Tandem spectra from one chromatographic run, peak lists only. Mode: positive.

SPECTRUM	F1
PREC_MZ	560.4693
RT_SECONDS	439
143.017[3] / 203.074[3] / 329.213[21] / 510.527[4] / 515.411[50]
532.446[13] / 537.392[100] / 537.436[2] / 537.538[5] / 540.526[3]
558.542[70] / 560.468[27]

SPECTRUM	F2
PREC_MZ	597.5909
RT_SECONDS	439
252.268[7] / 264.269[45] / 282.279[4] / 329.213[12] / 515.411[28]
516.515[6] / 519.476[10] / 532.439[5] / 534.522[100] / 537.391[65]
547.474[8] / 548.475[4] / 552.534[42] / 558.540[45] / 560.467[22]
573.462[11] / 579.492[8] / 597.592[7]

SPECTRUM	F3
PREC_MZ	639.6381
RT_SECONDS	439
88.113[28] / 252.269[5] / 264.268[64] / 282.279[9] / 329.212[5]
515.413[17] / 516.515[8] / 519.472[10] / 534.521[100] / 537.392[33]
547.473[8] / 552.535[31] / 558.541[31] / 560.466[15] / 579.490[7]
596.518[7] / 597.527[5] / 639.640[28]

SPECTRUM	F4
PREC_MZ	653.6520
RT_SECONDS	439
102.128[11] / 264.269[20] / 329.211[11] / 515.410[19] / 516.509[23]
519.480[11] / 520.469[11] / 529.469[14] / 534.520[100] / 537.397[36]
540.547[9] / 552.536[37] / 558.546[28] / 560.475[18] / 579.500[29]
580.486[10] / 597.504[11] / 639.638[50]

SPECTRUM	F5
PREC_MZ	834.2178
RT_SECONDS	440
223.064[3] / 297.081[2] / 299.060[6] / 355.069[21] / 359.028[6]
371.101[28] / 429.086[10] / 445.118[17] / 579.533[100] / 601.513[5]
699.489[6] / 720.548[31] / 742.533[56] / 834.218[79]

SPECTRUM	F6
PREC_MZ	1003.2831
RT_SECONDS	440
223.062[3] / 285.011[5] / 299.061[12] / 355.069[32] / 356.070[3]
359.029[12] / 371.100[32] / 373.091[8] / 429.088[13] / 445.117[21]
447.103[5] / 579.532[59] / 699.495[4] / 720.551[20] / 742.533[37]
834.216[86] / 968.249[4] / 1003.270[100]

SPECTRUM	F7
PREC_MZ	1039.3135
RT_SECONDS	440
59.063[9] / 299.062[3] / 355.069[8] / 356.071[3] / 357.068[4]
359.027[3] / 371.101[11] / 373.096[6] / 374.098[3] / 429.087[5]
445.117[6] / 447.112[3] / 579.532[25] / 720.551[10] / 742.533[17]
834.214[36] / 1003.260[100] / 1039.313[79]

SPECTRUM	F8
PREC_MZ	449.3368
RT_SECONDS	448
59.063[43] / 149.023[6] / 167.034[2] / 191.071[2] / 209.080[3]
279.160[3] / 301.141[5] / 391.284[18] / 413.265[100] / 449.337[11]

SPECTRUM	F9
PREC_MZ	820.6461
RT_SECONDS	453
184.073[10] / 762.599[100] / 820.652[17]

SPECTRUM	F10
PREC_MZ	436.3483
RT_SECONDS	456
71.087[2] / 149.023[100] / 167.034[17] / 191.069[3] / 209.080[3]
279.159[10] / 391.282[46] / 419.311[2]

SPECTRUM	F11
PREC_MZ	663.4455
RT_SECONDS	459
299.061[1] / 355.069[4] / 373.080[1] / 383.140[2] / 439.203[8]
495.265[31] / 551.327[30] / 607.390[36] / 610.182[13] / 661.336[1]
663.452[100]

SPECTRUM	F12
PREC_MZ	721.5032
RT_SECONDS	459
59.063[4] / 439.202[1] / 495.264[4] / 551.326[3] / 579.534[1]
580.537[18] / 607.389[4] / 663.452[10] / 719.200[1] / 721.507[100]

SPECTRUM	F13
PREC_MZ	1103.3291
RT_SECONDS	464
764.602[4] / 1041.271[5] / 1076.301[55] / 1100.337[100] / 1103.335[69]

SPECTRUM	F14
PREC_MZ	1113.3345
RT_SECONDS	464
59.063[4] / 1041.264[1] / 1076.299[11] / 1100.333[21] / 1103.334[32]
1113.331[100]

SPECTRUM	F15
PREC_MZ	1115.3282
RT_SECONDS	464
59.063[4] / 1076.300[3] / 1100.334[7] / 1103.334[10] / 1113.331[69]
1115.330[100]

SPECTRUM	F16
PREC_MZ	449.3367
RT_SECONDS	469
59.063[76] / 149.023[29] / 167.033[7] / 191.068[5] / 209.082[3]
279.160[5] / 301.140[6] / 391.282[34] / 413.265[100] / 436.341[21]
449.334[15]

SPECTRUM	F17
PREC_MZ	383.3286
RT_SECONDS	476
135.114[2] / 149.023[33] / 157.099[3] / 173.048[3] / 177.004[6]
177.042[11] / 183.033[4] / 191.067[4] / 195.019[20] / 195.052[9]
219.057[21] / 219.088[5] / 237.063[7] / 237.099[4] / 237.114[4]
279.094[27] / 279.120[2] / 383.330[100]

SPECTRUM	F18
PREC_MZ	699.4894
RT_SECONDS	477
219.057[4] / 279.090[3] / 279.104[3] / 355.224[2] / 383.330[46]
478.390[100] / 579.534[10] / 579.561[2] / 601.513[19] / 699.491[77]

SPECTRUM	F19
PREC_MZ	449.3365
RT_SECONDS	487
59.063[55] / 149.023[18] / 167.034[3] / 189.015[2] / 279.165[5]
301.148[8] / 365.328[2] / 383.330[13] / 383.353[2] / 391.282[8]
413.266[100] / 436.339[6] / 449.331[9]

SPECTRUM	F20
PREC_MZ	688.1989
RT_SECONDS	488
149.060[23] / 163.111[5] / 167.069[12] / 205.123[3] / 219.174[3]
357.072[3] / 383.334[3] / 391.290[3] / 413.266[21] / 419.351[71]
431.085[4] / 449.336[3] / 475.414[100] / 478.389[22] / 531.473[8]
537.392[40] / 548.503[63] / 688.197[29]

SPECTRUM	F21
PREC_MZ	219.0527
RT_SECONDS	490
56.965[26] / 56.972[11] / 71.953[38] / 98.976[74] / 116.987[75]
118.091[22] / 134.998[49] / 149.971[69] / 155.116[12] / 167.984[11]
172.991[45] / 177.003[13] / 177.043[78] / 192.017[100] / 195.017[51]
195.050[29] / 210.027[16] / 213.024[12]

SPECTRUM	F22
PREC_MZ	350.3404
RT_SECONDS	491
149.023[45] / 173.052[5] / 177.005[12] / 177.043[27] / 191.070[5]
195.017[36] / 195.053[26] / 205.085[5] / 209.084[4] / 215.036[5]
219.057[54] / 219.091[14] / 237.025[4] / 237.063[34] / 237.101[20]
279.094[100] / 279.148[12] / 350.339[50]

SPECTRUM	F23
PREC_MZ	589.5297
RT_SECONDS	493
59.063[40] / 553.458[16] / 569.432[16] / 576.532[100] / 589.526[45]

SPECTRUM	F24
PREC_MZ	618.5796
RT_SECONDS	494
88.077[12] / 88.112[100] / 228.273[8] / 618.578[58]

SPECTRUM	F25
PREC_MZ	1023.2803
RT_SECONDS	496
59.063[7] / 299.061[3] / 355.069[11] / 359.028[4] / 371.100[12]
429.088[7] / 445.119[10] / 519.137[2] / 982.255[92] / 1023.282[100]

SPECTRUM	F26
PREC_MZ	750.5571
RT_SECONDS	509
579.533[100] / 619.524[15] / 694.535[12] / 750.556[8]

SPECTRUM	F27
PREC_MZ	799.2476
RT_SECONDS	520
59.062[12] / 149.023[9] / 150.026[2] / 167.032[3] / 191.069[1]
209.078[1] / 279.159[3] / 280.161[1] / 391.285[23] / 392.289[19]
737.430[3] / 755.445[1] / 799.245[100]

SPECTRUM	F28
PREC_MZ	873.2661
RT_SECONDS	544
59.062[8] / 239.093[2] / 299.062[5] / 355.069[13] / 359.026[2]
373.079[2] / 415.036[2] / 429.090[2] / 503.102[2] / 832.237[96]
873.263[100]

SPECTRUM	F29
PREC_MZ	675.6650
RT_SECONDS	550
360.351[22] / 640.627[100] / 675.663[11]

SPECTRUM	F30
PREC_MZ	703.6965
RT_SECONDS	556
360.352[2] / 581.538[2] / 640.625[19] / 696.591[20] / 703.695[100]

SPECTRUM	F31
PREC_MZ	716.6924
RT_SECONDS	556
59.063[47] / 640.627[7] / 696.590[6] / 703.694[100] / 716.691[73]

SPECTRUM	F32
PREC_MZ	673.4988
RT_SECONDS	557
123.113[2] / 358.330[15] / 559.051[4] / 560.059[4] / 603.536[9]
638.615[100] / 639.638[13]

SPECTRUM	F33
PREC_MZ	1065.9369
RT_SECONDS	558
149.022[7] / 167.034[2] / 279.158[4] / 360.351[3] / 391.284[70]
640.627[35] / 642.632[8] / 643.637[33] / 644.638[23] / 675.663[18]
678.670[3] / 679.613[100] / 680.616[3] / 1065.937[14]

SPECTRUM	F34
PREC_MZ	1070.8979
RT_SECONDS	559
279.158[2] / 391.283[38] / 413.266[100] / 640.625[35] / 642.628[2]
643.635[11] / 644.639[7] / 675.663[13] / 679.612[33] / 680.619[91]
1065.940[13] / 1070.894[79]

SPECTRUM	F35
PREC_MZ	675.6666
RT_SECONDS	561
360.351[63] / 638.578[4] / 640.624[100] / 641.687[5] / 641.910[4]
642.068[3] / 642.107[3] / 642.278[12] / 642.475[5] / 642.664[3]
642.876[2] / 658.637[6] / 675.662[20]

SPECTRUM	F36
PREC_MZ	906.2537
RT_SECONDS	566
225.042[1] / 239.094[3] / 295.102[1] / 299.061[4] / 355.069[12]
359.027[4] / 360.351[1] / 369.122[1] / 373.080[1] / 415.037[1]
429.088[17] / 489.052[1] / 503.106[2] / 640.626[11] / 651.138[1]
745.738[2] / 889.229[1] / 906.259[100]

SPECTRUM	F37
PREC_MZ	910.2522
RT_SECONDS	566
239.094[3] / 299.060[4] / 355.069[9] / 357.068[2] / 359.027[4]
429.087[16] / 431.086[3] / 906.257[100] / 910.255[40]

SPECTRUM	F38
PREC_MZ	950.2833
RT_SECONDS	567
59.063[4] / 299.061[2] / 355.069[6] / 357.066[4] / 359.026[2]
429.087[8] / 430.087[3] / 431.084[7] / 432.084[3] / 433.086[2]
906.256[87] / 910.254[100] / 950.285[41]

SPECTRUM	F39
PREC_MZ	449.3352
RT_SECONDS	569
59.062[88] / 157.101[2] / 365.321[3] / 383.331[100] / 449.336[16]

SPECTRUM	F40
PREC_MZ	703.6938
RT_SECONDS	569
147.117[4] / 157.102[2] / 159.121[3] / 201.161[2] / 215.140[2]
286.256[3] / 383.213[4] / 383.330[100] / 387.051[2] / 408.186[5]
449.264[2] / 449.288[2] / 449.338[51] / 703.689[57]

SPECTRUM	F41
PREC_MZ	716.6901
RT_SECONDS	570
59.063[13] / 88.114[2] / 383.231[2] / 383.330[51] / 383.358[4]
449.287[5] / 449.342[29] / 449.381[3] / 643.977[4] / 699.045[6]
703.414[5] / 703.427[8] / 703.503[5] / 703.578[13] / 703.615[4]
703.642[7] / 703.691[100] / 716.700[21]

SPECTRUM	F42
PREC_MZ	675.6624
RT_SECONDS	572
149.024[12] / 167.032[3] / 191.070[7] / 209.079[8] / 279.092[7]
279.156[10] / 301.149[6] / 307.106[2] / 360.352[25] / 363.167[4]
391.287[28] / 413.265[72] / 436.341[5] / 476.854[2] / 478.386[56]
492.405[15] / 640.625[100] / 675.669[8]

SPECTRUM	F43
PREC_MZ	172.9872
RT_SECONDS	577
54.939[8] / 69.960[6] / 113.958[4] / 131.957[6] / 132.137[100]
141.971[3] / 149.971[12] / 172.991[18]

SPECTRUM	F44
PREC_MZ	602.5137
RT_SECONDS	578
88.113[5] / 143.015[21] / 161.024[5] / 203.070[4] / 212.115[4]
234.066[2] / 329.214[41] / 403.221[2] / 413.305[2] / 515.410[100]
532.378[7] / 532.399[3] / 532.436[25] / 532.540[2] / 602.517[15]

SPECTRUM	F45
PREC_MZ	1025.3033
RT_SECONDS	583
59.063[3] / 985.266[6] / 985.706[100] / 986.258[14] / 1025.295[37]

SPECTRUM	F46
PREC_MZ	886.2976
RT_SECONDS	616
580.827[4] / 581.834[50] / 582.838[4] / 612.884[2] / 613.890[24]
614.893[2] / 886.294[100]

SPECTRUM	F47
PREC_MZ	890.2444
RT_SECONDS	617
580.827[3] / 581.833[35] / 582.837[3] / 612.884[2] / 613.889[18]
614.892[2] / 886.292[78] / 890.242[100]

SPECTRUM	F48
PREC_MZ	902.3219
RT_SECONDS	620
596.856[3] / 597.864[56] / 598.867[4] / 612.885[2] / 613.891[29]
614.894[2] / 902.324[100]

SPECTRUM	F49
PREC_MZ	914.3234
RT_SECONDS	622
608.856[4] / 609.863[34] / 610.870[19] / 611.877[12] / 612.883[8]
613.889[12] / 614.893[2] / 914.324[100]

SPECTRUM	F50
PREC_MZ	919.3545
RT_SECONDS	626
612.885[5] / 613.890[56] / 614.893[83] / 615.900[7] / 916.403[2]
919.349[100]

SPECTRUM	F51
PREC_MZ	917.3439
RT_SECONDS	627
610.922[4] / 611.878[25] / 612.882[99] / 613.888[92] / 614.896[19]
914.403[5] / 917.339[100]

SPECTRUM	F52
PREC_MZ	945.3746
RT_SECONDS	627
611.876[6] / 612.883[58] / 613.890[36] / 614.892[4] / 917.343[5]
945.376[100]

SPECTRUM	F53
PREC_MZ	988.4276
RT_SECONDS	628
88.114[11] / 89.116[1] / 612.884[1] / 945.374[5] / 960.386[12]
985.264[1] / 988.428[100]

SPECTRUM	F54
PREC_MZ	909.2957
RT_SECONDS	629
603.828[1] / 604.832[12] / 605.840[17] / 606.845[16] / 607.848[15]
608.857[13] / 609.864[10] / 610.871[7] / 611.878[5] / 612.881[3]
613.888[1] / 906.376[1] / 909.294[100]

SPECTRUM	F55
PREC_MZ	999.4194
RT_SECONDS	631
102.128[3] / 613.883[3] / 917.275[2] / 922.297[74] / 985.406[100]
985.705[3] / 999.422[37]

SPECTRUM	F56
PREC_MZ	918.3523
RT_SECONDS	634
611.914[5] / 612.882[34] / 613.887[100] / 614.895[36] / 615.509[6]
615.892[6] / 915.404[4] / 918.344[98]

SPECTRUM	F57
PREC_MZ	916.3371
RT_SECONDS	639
383.330[4] / 610.871[3] / 611.878[35] / 612.884[31] / 613.889[11]
614.894[1] / 916.338[100]

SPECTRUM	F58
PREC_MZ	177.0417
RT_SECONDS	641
57.938[10] / 65.040[7] / 98.979[18] / 116.984[25] / 121.028[15]
129.087[5] / 134.997[16] / 135.025[5] / 147.083[22] / 149.025[100]
153.008[34] / 159.078[34] / 161.099[23] / 172.975[12]

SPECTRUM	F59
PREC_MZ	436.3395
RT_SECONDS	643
149.023[100] / 167.033[14] / 191.071[8] / 209.077[4] / 279.156[10]
301.140[8] / 391.284[26] / 413.265[77]

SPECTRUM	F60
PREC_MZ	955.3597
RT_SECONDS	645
143.016[3] / 161.027[1] / 301.148[1] / 307.112[1] / 329.215[4]
363.172[1] / 391.286[4] / 413.268[10] / 436.337[1] / 475.300[2]
478.389[12] / 492.405[10] / 515.412[11] / 532.379[1] / 532.434[2]
952.270[1] / 952.327[1] / 955.362[100]

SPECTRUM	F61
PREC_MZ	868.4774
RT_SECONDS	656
579.532[61] / 580.535[100] / 581.538[92]

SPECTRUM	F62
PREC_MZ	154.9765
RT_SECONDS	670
54.941[3] / 69.965[3] / 113.950[6] / 130.067[5] / 130.158[100]
131.961[12] / 149.023[35] / 149.975[11]

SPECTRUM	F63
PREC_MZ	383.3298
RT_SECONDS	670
81.073[3] / 130.157[100] / 131.086[17] / 131.963[8] / 149.023[32]
149.040[13] / 149.972[18]

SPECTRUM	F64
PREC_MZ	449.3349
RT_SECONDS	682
59.063[100] / 59.085[2] / 449.336[19]

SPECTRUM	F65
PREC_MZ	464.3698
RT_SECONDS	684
74.097[32] / 88.113[6] / 149.023[11] / 167.031[5] / 171.136[7]
181.016[4] / 307.190[3] / 335.013[3] / 359.012[2] / 361.032[7]
372.175[2] / 414.344[3] / 419.314[2] / 447.118[3] / 449.289[32]
449.344[100]

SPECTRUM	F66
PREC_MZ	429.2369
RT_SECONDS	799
88.113[2] / 383.332[30] / 429.240[100]

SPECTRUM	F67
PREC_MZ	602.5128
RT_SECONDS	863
88.113[24] / 212.118[35] / 483.357[1] / 543.236[5] / 602.516[100]

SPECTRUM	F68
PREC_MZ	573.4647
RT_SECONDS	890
59.062[58] / 415.280[3] / 573.460[100]

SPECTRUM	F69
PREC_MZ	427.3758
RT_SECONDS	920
59.062[8] / 88.111[7] / 139.112[9] / 203.127[100] / 262.984[23]
314.998[6] / 315.255[17] / 324.328[3] / 344.985[96] / 427.378[35]

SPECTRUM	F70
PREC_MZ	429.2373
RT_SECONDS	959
59.063[3] / 88.113[2] / 102.129[2] / 165.089[1] / 383.331[33]
429.240[100]

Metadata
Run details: run type: pooled QC
Title: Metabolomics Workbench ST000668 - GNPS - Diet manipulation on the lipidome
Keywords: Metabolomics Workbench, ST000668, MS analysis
